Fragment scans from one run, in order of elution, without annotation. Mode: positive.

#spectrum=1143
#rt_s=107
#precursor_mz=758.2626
Peak m/z	Abund
184.080	100
$$$$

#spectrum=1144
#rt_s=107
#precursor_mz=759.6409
Peak m/z	Abund
185.082	9
184.080	100
$$$$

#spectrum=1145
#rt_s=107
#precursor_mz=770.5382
Peak m/z	Abund
759.604	100
184.080	31
$$$$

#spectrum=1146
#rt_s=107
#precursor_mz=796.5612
Peak m/z	Abund
796.557	100
794.108	3
778.569	6
770.606	23
737.469	21
717.821	3
711.468	7
655.576	4
654.587	3
629.564	3
613.497	3
548.469	3
539.214	3
361.286	3
262.060	3
184.078	49
162.963	3
$$$$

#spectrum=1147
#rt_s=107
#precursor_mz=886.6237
Peak m/z	Abund
831.621	28
796.569	100
787.571	28
737.481	57
551.538	28
524.648	28
492.287	14
485.798	14
481.181	28
467.980	14
462.336	14
449.249	14
445.812	14
440.947	14
438.392	14
427.046	28
422.692	14
401.362	14
394.898	14
383.734	14
381.900	14
376.779	14
374.344	14
373.991	14
372.856	14
357.086	14
257.828	14
255.042	14
249.761	14
248.262	14
241.961	14
236.758	14
234.095	14
220.880	14
218.914	14
184.080	71
$$$$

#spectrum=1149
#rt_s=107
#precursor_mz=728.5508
Peak m/z	Abund
184.080	100
86.100	5
$$$$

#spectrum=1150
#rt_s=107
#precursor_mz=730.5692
Peak m/z	Abund
730.570	71
184.080	100
$$$$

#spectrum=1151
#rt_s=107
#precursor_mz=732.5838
Peak m/z	Abund
732.585	77
730.570	4
184.080	100
$$$$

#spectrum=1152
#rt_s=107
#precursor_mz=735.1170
Peak m/z	Abund
732.585	100
185.082	5
184.082	51
$$$$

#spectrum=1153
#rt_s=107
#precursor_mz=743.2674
Peak m/z	Abund
735.600	55
734.587	51
733.578	7
732.592	7
684.432	10
683.477	5
602.546	100
601.532	16
476.316	5
186.080	9
185.080	22
184.080	99
$$$$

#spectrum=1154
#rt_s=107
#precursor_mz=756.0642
Peak m/z	Abund
184.080	100
$$$$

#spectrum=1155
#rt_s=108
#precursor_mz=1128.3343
Peak m/z	Abund
1128.329	6
756.582	100
755.570	8
184.084	30
$$$$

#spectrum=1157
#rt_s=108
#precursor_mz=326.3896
Peak m/z	Abund
326.393	100
252.130	3
234.120	3
231.906	3
230.006	3
227.177	3
221.164	5
220.145	3
186.227	23
174.998	5
168.800	3
166.839	3
166.110	3
163.944	3
154.064	3
151.868	3
150.035	3
148.051	3
144.131	3
140.848	3
133.017	3
128.031	3
127.082	3
126.059	3
122.034	3
121.879	3
121.105	3
120.085	3
119.914	3
118.092	3
115.855	3
98.986	41
96.879	5
90.973	5
88.042	5
57.072	17
$$$$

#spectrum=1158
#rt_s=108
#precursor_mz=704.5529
Peak m/z	Abund
704.553	57
184.080	100
$$$$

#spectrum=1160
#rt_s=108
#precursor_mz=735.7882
Peak m/z	Abund
718.567	49
186.083	20
185.082	25
184.080	100
$$$$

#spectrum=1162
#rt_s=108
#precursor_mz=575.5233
Peak m/z	Abund
575.527	100
458.286	6
407.146	6
351.314	6
295.275	3
294.199	3
289.730	3
283.101	3
270.835	6
265.260	16
247.251	6
239.242	6
237.234	11
219.220	6
184.105	3
179.173	3
177.914	3
177.167	3
177.051	3
169.162	6
149.139	6
147.121	6
135.121	6
123.119	11
121.102	6
111.124	6
109.108	6
97.103	6
95.085	9
93.072	6
83.089	14
81.072	9
69.074	6
67.055	14
57.074	6
49.980	6
$$$$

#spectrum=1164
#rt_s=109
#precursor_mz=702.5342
Peak m/z	Abund
702.533	47
184.080	100
$$$$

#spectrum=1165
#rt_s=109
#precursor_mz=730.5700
Peak m/z	Abund
730.570	75
184.080	100
$$$$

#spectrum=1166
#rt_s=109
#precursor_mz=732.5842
Peak m/z	Abund
732.584	81
184.080	100
$$$$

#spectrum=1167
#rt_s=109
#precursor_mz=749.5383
Peak m/z	Abund
732.584	100
184.080	41
$$$$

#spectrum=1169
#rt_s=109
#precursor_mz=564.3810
Peak m/z	Abund
547.354	28
542.129	14
537.176	14
508.220	14
503.315	14
471.797	14
455.976	14
445.153	14
434.370	14
423.317	12
422.233	12
421.990	12
421.084	12
419.886	12
419.422	12
417.918	12
386.031	14
371.232	14
358.838	14
353.243	14
311.386	14
309.200	14
295.768	14
280.989	14
276.337	14
265.177	14
221.143	14
211.009	14
177.120	57
135.043	14
133.094	100
116.871	14
90.038	14
89.062	42
78.032	14
49.032	14
$$$$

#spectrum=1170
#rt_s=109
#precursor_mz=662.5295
Peak m/z	Abund
580.179	6
568.596	6
547.354	6
524.143	6
521.890	6
521.472	100
519.190	6
503.570	6
498.270	13
466.373	6
449.883	6
439.696	6
409.366	6
407.333	6
362.010	6
350.154	6
328.313	6
311.265	6
285.708	6
285.255	6
265.166	6
251.818	13
247.289	6
240.867	6
211.201	6
184.078	47
177.117	13
173.849	6
155.825	6
136.067	6
113.850	6
94.936	6
86.100	13
82.995	6
64.997	6
43.000	6
$$$$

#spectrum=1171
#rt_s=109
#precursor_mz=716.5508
Peak m/z	Abund
716.552	28
575.527	100
184.078	46
$$$$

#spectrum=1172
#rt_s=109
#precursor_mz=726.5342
Peak m/z	Abund
726.534	100
716.560	9
667.461	17
585.502	2
575.520	37
543.458	6
521.463	2
184.082	13
146.981	2
86.098	2
$$$$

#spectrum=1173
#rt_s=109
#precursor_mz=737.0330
Peak m/z	Abund
737.042	5
726.534	100
667.457	19
596.507	25
595.488	12
543.465	9
186.083	11
185.080	7
184.082	26
$$$$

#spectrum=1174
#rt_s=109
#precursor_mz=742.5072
Peak m/z	Abund
736.588	4
732.569	4
683.436	10
601.539	100
596.500	4
184.080	93
162.958	4
$$$$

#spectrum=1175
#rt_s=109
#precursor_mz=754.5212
Peak m/z	Abund
742.554	6
695.492	38
601.536	9
571.492	11
549.520	4
184.078	100
146.985	8
86.098	4
$$$$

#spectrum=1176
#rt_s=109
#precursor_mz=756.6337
Peak m/z	Abund
754.566	13
184.080	100
$$$$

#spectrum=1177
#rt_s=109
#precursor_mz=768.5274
Peak m/z	Abund
768.527	19
756.582	100
709.441	4
627.556	9
184.082	29
$$$$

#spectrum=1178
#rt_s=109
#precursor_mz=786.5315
Peak m/z	Abund
184.080	100
$$$$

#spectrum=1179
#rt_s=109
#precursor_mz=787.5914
Peak m/z	Abund
185.082	15
184.078	100
$$$$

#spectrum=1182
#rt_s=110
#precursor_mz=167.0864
Peak m/z	Abund
159.826	10
157.858	10
152.104	10
150.061	80
149.079	30
148.068	10
138.057	20
134.049	10
127.896	9
126.071	9
124.042	9
123.013	9
122.064	73
121.077	30
120.051	10
109.047	10
107.063	10
106.069	10
103.922	10
97.899	10
95.058	10
94.070	100
93.065	20
92.040	10
84.030	10
82.054	10
80.054	20
78.034	20
77.041	40
68.051	10
67.057	52
65.038	10
53.042	20
47.928	10
43.008	10
40.925	10
$$$$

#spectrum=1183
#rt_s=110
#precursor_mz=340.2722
Peak m/z	Abund
324.962	13
322.260	100
314.768	13
294.179	13
262.260	13
261.096	12
260.826	12
256.874	12
254.288	12
250.819	12
250.065	12
248.798	12
247.833	12
245.216	12
244.740	12
241.860	12
227.184	27
226.200	13
209.161	54
204.040	13
187.162	13
167.134	13
163.184	13
150.055	40
136.064	13
132.069	13
122.059	27
121.085	13
114.095	13
96.087	40
94.064	13
83.090	13
69.074	27
67.058	13
57.067	13
54.013	13
$$$$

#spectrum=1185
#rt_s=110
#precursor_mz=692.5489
Peak m/z	Abund
692.552	43
547.492	6
184.080	100
$$$$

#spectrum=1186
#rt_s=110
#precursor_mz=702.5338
Peak m/z	Abund
702.537	45
692.560	5
561.510	4
184.080	100
$$$$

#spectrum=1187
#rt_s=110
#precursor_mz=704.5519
Peak m/z	Abund
704.553	59
184.080	100
$$$$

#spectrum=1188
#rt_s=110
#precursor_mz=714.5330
Peak m/z	Abund
704.557	100
573.506	9
184.078	58
$$$$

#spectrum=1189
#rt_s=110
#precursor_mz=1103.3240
Peak m/z	Abund
1103.322	100
827.488	6
825.254	6
821.995	6
817.127	12
815.525	6
807.043	6
806.656	6
799.396	6
796.815	6
714.534	23
573.502	85
531.465	12
519.769	12
509.456	12
465.799	12
368.079	6
360.016	6
358.260	6
344.870	6
326.977	6
316.858	6
310.234	12
308.790	6
289.094	12
288.836	6
279.281	6
274.131	12
270.973	6
269.253	6
264.955	6
263.251	6
242.801	6
234.239	6
187.039	6
184.084	6
$$$$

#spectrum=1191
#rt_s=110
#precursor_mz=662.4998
Peak m/z	Abund
521.476	100
184.076	46
$$$$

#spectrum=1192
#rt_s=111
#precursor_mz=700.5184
Peak m/z	Abund
700.520	100
641.443	22
559.504	3
521.485	3
517.446	6
495.454	3
184.080	62
146.986	6
86.099	4
$$$$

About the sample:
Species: Homo sapiens
Mass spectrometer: ABI Sciex 6600 TripleTOF
Sample: material: breast cancer cells; strain: MCF-7; genotype: YEATS7 knockdown; chromatography: Reversed phase; ACQUITY UPLC BEH Amide (100 x 2.1mm,1.7um); sample source: MCF-7 cell
Study: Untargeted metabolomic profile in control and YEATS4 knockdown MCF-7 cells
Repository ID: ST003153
